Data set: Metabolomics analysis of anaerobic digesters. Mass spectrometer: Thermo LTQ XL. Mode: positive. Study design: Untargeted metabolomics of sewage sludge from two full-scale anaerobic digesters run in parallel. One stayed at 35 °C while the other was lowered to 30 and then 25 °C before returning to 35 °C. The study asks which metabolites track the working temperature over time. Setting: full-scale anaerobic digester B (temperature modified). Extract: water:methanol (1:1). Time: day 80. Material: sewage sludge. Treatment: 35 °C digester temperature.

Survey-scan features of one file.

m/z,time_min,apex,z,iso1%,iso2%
302.305,6.04,2.9e4,-,-,-
258.181,6.04,1.4e4,-,-,-
433.283,6.04,1.2e4,-,-,-
274.263,6.04,7.5e3,-,-,-
260.934,6.06,9.7e3,-,-,-
214.988,6.06,8.0e3,-,-,-
190.881,6.06,7.7e3,-,-,-
112.895,6.07,2.5e4,-,-,-
113.054,6.07,2.2e4,-,-,-
339.141,6.09,3.1e4,-,-,-
370.331,6.09,1.6e4,-,-,-
96.921,6.09,1.5e4,-,-,-
164.106,6.09,9.1e3,-,-,-
69.044,6.10,1.8e5,-,-,-
287.116,6.10,7.4e4,-,-,-
432.280,6.10,6.8e4,1,18,-
325.072,6.10,1.3e4,-,-,-
495.193,6.10,9.5e3,-,-,-
205.874,6.12,8.7e3,-,-,-
114.892,6.12,8.4e3,-,-,-
407.167,6.13,1.1e4,-,-,-
411.322,6.15,1.1e4,-,-,-
325.072,6.15,9.4e3,-,-,-
274.268,6.16,1.7e4,-,-,-
103.955,6.16,7.5e3,-,-,-
268.103,6.18,1.5e5,1,11,-
266.053,6.18,4.9e4,1,11,-
112.052,6.18,1.5e4,-,-,-
326.067,6.18,1.2e4,-,-,-
104.992,6.19,2.3e4,-,-,-
81.987,6.19,2.0e4,-,-,-
250.079,6.19,1.4e4,-,-,-
364.305,6.19,1.4e4,-,-,-
276.280,6.19,1.3e4,-,-,-
152.959,6.19,8.2e3,-,-,-
369.261,6.19,7.8e3,-,-,-
192.141,6.21,8.4e3,-,-,-
469.337,6.21,7.8e3,-,-,-
152.056,6.22,3.5e5,-,-,-
290.085,6.22,9.7e3,-,-,-
286.150,6.25,3.1e4,-,-,-
438.379,6.25,1.2e4,-,-,-
379.147,6.25,8.1e3,-,-,-
455.188,6.27,2.6e5,1,16,-
165.109,6.28,3.6e4,-,-,-
502.372,6.28,2.1e4,1,29,-
385.235,6.28,1.0e4,-,-,-
286.106,6.28,9.1e3,-,-,-
405.331,6.28,8.8e3,-,-,-
300.201,6.28,8.3e3,-,-,-
124.086,6.30,2.1e4,-,-,-
120.966,6.30,1.9e4,-,-,-
415.324,6.30,1.0e4,-,-,-
469.203,6.30,1.0e4,-,-,-
114.091,6.30,9.5e3,-,-,-
493.305,6.30,7.9e3,-,-,-
246.242,6.31,9.0e3,-,-,-
381.151,6.33,1.3e4,-,-,-
79.989,6.34,3.0e5,-,-,-
104.992,6.34,3.2e4,-,-,-
430.264,6.34,2.5e4,-,-,-
332.279,6.34,1.2e4,-,-,-
526.430,6.34,1.0e4,-,-,-
455.349,6.36,2.9e4,-,-,-
448.274,6.36,2.4e4,-,-,-
453.332,6.36,1.4e4,-,-,-
453.354,6.36,1.2e4,-,-,-
453.324,6.36,1.0e4,-,-,-
95.024,6.36,8.7e3,-,-,-
451.193,6.37,1.1e4,-,-,-
471.182,6.39,1.7e4,-,-,-
190.012,6.42,1.6e4,-,-,-
511.395,6.43,1.2e5,1,29,-
254.174,6.43,5.7e4,-,-,-
306.059,6.43,4.9e4,-,-,-
326.377,6.43,3.7e4,1,29,-
363.141,6.43,2.2e4,-,-,-
498.400,6.43,1.7e4,-,-,-
319.303,6.43,1.3e4,-,-,-
113.071,6.43,1.3e4,-,-,-
153.059,6.43,1.1e4,-,-,-
459.350,6.45,1.5e4,-,-,-
284.222,6.45,1.0e4,-,-,-
60.044,6.46,3.2e5,-,-,-
475.308,6.46,1.8e4,-,-,-
282.048,6.48,1.2e4,-,-,-
475.292,6.48,8.6e3,-,-,-
326.157,6.49,8.1e3,-,-,-
408.331,6.49,7.9e3,-,-,-
244.092,6.51,5.8e4,-,-,-
493.304,6.51,8.2e3,-,-,-
476.305,6.52,8.0e4,1,23,-
360.222,6.52,4.0e4,-,-,-
286.119,6.52,9.1e3,-,-,-
406.202,6.54,1.2e5,1,27,5
286.310,6.54,9.4e3,-,-,-
497.234,6.55,3.1e4,1,28,-
302.268,6.55,1.8e4,-,-,-
365.178,6.55,1.4e4,-,-,-
332.331,6.55,1.2e4,-,-,-
453.210,6.55,9.4e3,-,-,-
523.301,6.55,9.2e3,-,-,-
481.261,6.55,8.8e3,-,-,-
244.263,6.55,8.6e3,-,-,-
415.324,6.55,7.7e3,-,-,-
326.067,6.55,7.5e3,-,-,-
290.286,6.57,1.5e4,-,-,-
290.255,6.57,1.5e4,-,-,-
270.315,6.57,1.5e4,-,-,-
291.265,6.57,1.1e4,-,-,-
83.060,6.58,2.1e4,-,-,-
82.052,6.58,8.8e3,-,-,-
165.109,6.60,2.9e4,-,-,-
176.139,6.61,2.1e4,-,-,-
304.299,6.63,9.6e4,1,13,-
123.091,6.63,9.2e4,1,8,-
290.261,6.63,3.2e4,1,32,-
290.277,6.63,2.9e4,-,-,-
290.280,6.63,1.7e4,-,-,-
290.252,6.63,1.6e4,-,-,-
242.235,6.63,1.1e4,-,-,-
503.376,6.63,9.1e3,-,-,-
359.345,6.63,8.2e3,-,-,-
342.212,6.64,6.4e4,-,-,-
381.152,6.64,2.5e4,-,-,-
223.074,6.64,9.5e3,-,-,-
247.209,6.64,7.8e3,-,-,-
334.295,6.66,9.6e3,-,-,-
300.289,6.67,1.2e5,1,17,-
358.342,6.67,4.1e4,-,-,-
274.249,6.67,2.3e4,-,-,-
328.320,6.67,1.7e4,-,-,-
276.279,6.69,9.7e4,-,-,-
274.238,6.70,1.3e4,-,-,-
274.307,6.70,1.2e4,-,-,-
216.159,6.70,1.2e4,-,-,-
274.255,6.72,3.9e4,-,-,-
274.291,6.72,3.5e4,-,-,-
474.290,6.72,2.1e4,-,-,-
495.219,6.72,1.0e4,-,-,-
279.158,6.72,9.4e3,-,-,-
274.266,6.73,1.5e5,-,-,-
274.288,6.73,4.9e4,-,-,-
274.262,6.73,3.9e4,-,-,-
274.339,6.73,2.9e4,-,-,-
274.208,6.73,2.9e4,-,-,-
275.285,6.73,1.8e4,-,-,-
231.251,6.73,1.1e4,-,-,-
343.215,6.73,9.3e3,-,-,-
274.257,6.75,3.0e4,-,-,-
274.297,6.75,2.1e4,-,-,-
262.237,6.75,1.7e4,-,-,-
513.229,6.75,1.2e4,-,-,-
325.072,6.75,8.6e3,-,-,-
274.286,6.76,4.9e4,-,-,-
274.251,6.76,3.1e4,-,-,-
286.273,6.76,2.6e4,-,-,-
274.293,6.76,2.5e4,-,-,-
274.243,6.76,1.9e4,-,-,-
274.238,6.76,1.7e4,-,-,-
322.054,6.76,1.5e4,-,-,-
274.305,6.76,1.5e4,-,-,-
330.311,6.76,1.1e4,-,-,-
274.321,6.76,1.0e4,-,-,-
284.098,6.78,5.6e4,-,-,-
272.258,6.78,4.4e4,-,-,-
112.888,6.78,1.4e4,-,-,-
256.257,6.78,1.0e4,-,-,-
672.990,6.79,1.5e4,-,-,-
318.278,6.79,1.1e4,-,-,-
242.284,6.81,1.7e5,-,-,-
368.424,6.81,1.4e4,-,-,-
258.242,6.82,1.5e5,1,14,-
614.446,6.82,3.0e4,-,-,-
316.295,6.82,1.6e4,-,-,-
112.625,6.82,7.7e3,-,-,-
277.280,6.82,7.5e3,-,-,-
60.044,6.84,3.0e5,-,-,-
274.266,6.84,1.6e5,1,29,-
274.280,6.84,1.5e5,-,-,-
643.468,6.84,2.5e4,2,75,-
521.334,6.84,1.8e4,-,-,-
199.180,6.84,1.4e4,-,-,-
672.488,6.84,1.4e4,-,-,-
111.066,6.84,1.2e4,-,-,-
96.921,6.84,1.0e4,-,-,-
624.912,6.85,1.1e4,-,-,-
702.012,6.85,8.3e3,-,-,-
60.044,6.87,2.9e5,-,-,-
556.404,6.87,5.1e4,1,32,-
287.116,6.87,5.0e4,-,-,-
585.425,6.87,4.6e4,2,63,-
303.308,6.87,1.2e4,-,-,-
537.849,6.87,8.8e3,-,-,-
520.331,6.88,7.0e4,-,-,-
527.383,6.88,4.4e4,2,63,-
541.260,6.88,2.9e4,1,29,-
518.316,6.88,1.4e4,-,-,-
498.362,6.90,2.7e4,2,54,-
368.425,6.90,1.1e4,-,-,-
567.370,6.90,1.1e4,-,-,-
525.287,6.90,1.0e4,-,-,-
325.070,6.90,9.1e3,-,-,-
556.906,6.91,2.3e4,-,-,-
614.948,6.91,2.3e4,2,52,-
316.320,6.91,1.0e4,-,-,-
286.106,6.91,8.2e3,-,-,-
246.242,6.93,8.2e4,1,13,-
243.287,6.93,2.5e4,-,-,-
274.252,6.93,2.2e4,-,-,-
284.330,6.93,1.4e4,-,-,-
546.399,6.93,1.2e4,-,-,-
330.336,6.96,3.1e4,-,-,-
234.206,6.96,1.1e4,-,-,-
432.280,6.96,7.6e3,-,-,-
358.367,6.97,2.5e4,-,-,-
356.352,6.97,2.0e4,-,-,-
320.294,6.97,1.9e4,-,-,-
60.063,6.97,1.6e4,-,-,-
279.158,6.97,1.0e4,-,-,-
288.117,6.97,8.2e3,-,-,-
362.326,6.99,2.9e4,1,32,-
274.288,6.99,2.5e4,-,-,-
325.228,6.99,7.7e3,-,-,-
60.044,7.00,3.4e5,-,-,-
393.247,7.00,2.5e4,-,-,-
286.118,7.00,1.8e4,-,-,-
578.418,7.00,1.2e4,-,-,-
326.067,7.00,8.6e3,-,-,-
146.093,7.00,7.9e3,-,-,-
244.263,7.02,2.8e5,1,13,-
123.091,7.02,1.4e5,-,-,-
302.305,7.02,6.1e4,-,-,-
429.317,7.02,3.9e4,-,-,-
328.320,7.02,2.6e4,-,-,-
69.044,7.02,2.3e4,-,-,-
228.268,7.02,2.0e4,-,-,-
275.271,7.02,1.7e4,-,-,-
549.397,7.02,1.1e4,-,-,-
260.222,7.02,8.6e3,-,-,-
165.109,7.03,4.9e4,-,-,-
557.255,7.03,1.7e4,-,-,-
331.339,7.03,9.6e3,-,-,-
688.484,7.03,9.1e3,-,-,-
118.086,7.05,4.8e4,-,-,-
372.347,7.05,4.3e4,-,-,-
536.326,7.05,2.9e4,-,-,-
104.992,7.05,1.5e4,-,-,-
214.252,7.05,1.4e4,-,-,-
520.375,7.05,1.2e4,2,64,-
131.162,7.05,8.4e3,-,-,-
370.331,7.06,3.4e4,1,30,-
262.201,7.06,1.4e4,-,-,-
219.214,7.06,8.6e3,-,-,-
79.989,7.08,2.7e5,-,-,-
371.265,7.08,2.4e4,-,-,-
192.141,7.08,1.7e4,-,-,-
81.044,7.08,9.3e3,-,-,-
74.096,7.09,5.2e4,-,-,-
260.258,7.09,4.8e4,1,18,-
409.221,7.09,1.9e4,-,-,-
630.441,7.09,1.5e4,-,-,-
83.060,7.09,1.2e4,-,-,-
314.268,7.09,1.2e4,-,-,-
364.090,7.09,1.0e4,-,-,-
539.244,7.09,8.6e3,-,-,-
165.109,7.11,5.4e4,-,-,-
218.211,7.11,4.4e4,-,-,-
514.357,7.11,1.5e4,-,-,-
178.125,7.11,1.1e4,-,-,-
164.116,7.11,7.7e3,-,-,-
564.357,7.12,8.0e4,1,26,-
200.237,7.12,7.8e4,-,-,-
585.287,7.12,2.5e4,-,-,-
572.399,7.12,1.8e4,-,-,-
278.211,7.12,1.6e4,-,-,-
244.227,7.12,1.6e4,-,-,-
411.321,7.12,1.0e4,-,-,-
60.044,7.14,3.4e5,1,2,-
186.221,7.14,6.4e4,-,-,-
258.279,7.14,2.8e4,-,-,-
577.354,7.14,9.3e3,-,-,-
164.117,7.14,8.7e3,-,-,-
164.049,7.14,7.8e3,-,-,-
230.241,7.15,2.1e4,-,-,-
64.015,7.17,1.5e5,-,-,-
523.302,7.17,1.1e4,-,-,-
120.966,7.18,1.2e4,-,-,-
476.306,7.18,9.2e3,-,-,-
382.028,7.18,9.0e3,-,-,-
334.294,7.20,3.4e5,1,13,-
302.268,7.20,6.0e4,-,-,-
146.093,7.20,1.0e4,-,-,-
288.253,7.21,1.8e5,1,16,-
230.252,7.21,3.6e4,-,-,-
56.049,7.23,8.4e3,-,-,-
182.190,7.23,8.0e3,-,-,-
230.254,7.24,1.6e4,-,-,-
546.399,7.24,1.3e4,-,-,-
456.316,7.26,9.2e3,-,-,-
461.271,7.26,7.9e3,-,-,-
289.284,7.27,2.1e4,-,-,-
59.060,7.27,1.9e4,-,-,-
102.074,7.27,1.8e4,-,-,-
202.216,7.27,1.6e4,-,-,-
398.274,7.27,1.0e4,-,-,-
361.730,7.27,9.7e3,-,-,-
164.103,7.27,7.9e3,-,-,-
60.044,7.29,3.5e5,-,-,-
337.125,7.29,2.5e4,-,-,-
562.341,7.29,2.2e4,-,-,-
316.196,7.29,1.9e4,-,-,-
630.318,7.29,7.5e3,-,-,-
286.273,7.30,1.0e5,1,16,-
580.352,7.30,3.0e4,-,-,-
321.151,7.30,2.6e4,-,-,-
200.022,7.32,3.2e4,-,-,-
320.118,7.32,1.7e4,-,-,-
306.263,7.33,2.1e4,-,-,-
372.347,7.33,1.7e4,-,-,-
120.966,7.33,1.1e4,-,-,-
403.229,7.35,1.5e4,-,-,-
101.072,7.35,1.2e4,-,-,-
146.093,7.35,1.1e4,-,-,-
378.321,7.35,1.0e4,-,-,-
60.044,7.36,3.9e5,-,-,-
608.383,7.36,6.2e4,1,38,-
629.313,7.36,3.5e4,-,-,-
299.189,7.36,1.4e4,-,-,-
81.044,7.36,1.4e4,-,-,-
463.302,7.36,9.9e3,-,-,-
194.510,7.36,9.3e3,-,-,-
613.338,7.36,8.0e3,-,-,-
228.231,7.36,8.0e3,-,-,-
130.158,7.37,2.2e5,1,7,-
303.141,7.37,2.1e4,-,-,-
739.571,7.37,1.4e4,-,-,-
104.992,7.37,9.8e3,-,-,-
475.324,7.37,9.5e3,-,-,-
345.188,7.39,2.9e4,-,-,-
361.162,7.40,1.0e4,-,-,-
279.170,7.42,2.8e4,-,-,-
399.357,7.42,2.0e4,-,-,-
165.109,7.43,6.3e4,-,-,-
438.378,7.43,1.1e4,-,-,-
286.120,7.45,1.3e4,-,-,-
359.240,7.46,3.5e4,-,-,-
701.465,7.46,1.1e4,-,-,-
319.115,7.48,1.0e5,-,-,-
298.185,7.48,9.6e4,-,-,-
361.228,7.48,5.4e4,-,-,-
755.431,7.48,1.7e4,-,-,-
717.466,7.49,3.7e5,1,33,6
303.141,7.49,1.8e4,-,-,-
321.113,7.49,1.4e4,-,-,-
287.116,7.51,9.2e4,-,-,-
286.106,7.51,1.8e4,-,-,-
479.275,7.51,1.8e4,-,-,-
606.368,7.51,1.6e4,-,-,-
340.259,7.52,1.4e5,2,42,-
652.410,7.52,5.2e4,1,29,-
361.730,7.52,3.3e4,-,-,-
66.148,7.52,1.2e4,-,-,-
389.214,7.52,8.9e3,-,-,-
60.044,7.54,4.0e5,-,-,-
753.435,7.54,4.9e4,-,-,-
698.484,7.54,3.0e4,2,72,-
624.378,7.54,2.1e4,-,-,-
287.146,7.54,1.6e4,-,-,-
274.237,7.54,1.5e4,-,-,-
780.454,7.54,1.3e4,-,-,-
265.154,7.54,1.2e4,-,-,-
546.398,7.54,1.2e4,-,-,-
194.510,7.54,9.8e3,-,-,-
96.921,7.54,9.6e3,-,-,-
289.113,7.54,9.5e3,-,-,-
673.339,7.55,1.9e4,-,-,-
358.269,7.55,9.4e3,-,-,-
737.564,7.57,1.3e5,-,-,-
755.431,7.57,1.4e4,-,-,-
682.522,7.57,1.4e4,-,-,-
645.308,7.57,1.1e4,-,-,-
704.502,7.58,1.8e4,-,-,-
64.015,7.60,1.8e5,-,-,-
286.118,7.61,2.0e4,-,-,-
754.438,7.61,1.8e4,-,-,-
378.321,7.61,1.8e4,-,-,-
398.002,7.61,1.3e4,-,-,-
262.201,7.61,1.2e4,-,-,-
155.154,7.63,2.8e4,-,-,-
114.091,7.63,2.0e4,-,-,-
243.287,7.63,7.7e3,-,-,-
738.568,7.64,5.6e4,-,-,-
720.467,7.64,8.7e3,-,-,-
287.116,7.66,9.8e4,-,-,-
289.096,7.67,1.2e4,-,-,-
124.086,7.70,1.1e4,-,-,-
359.245,7.70,9.1e3,-,-,-
246.206,7.71,1.6e5,-,-,-
165.109,7.71,9.7e4,-,-,-
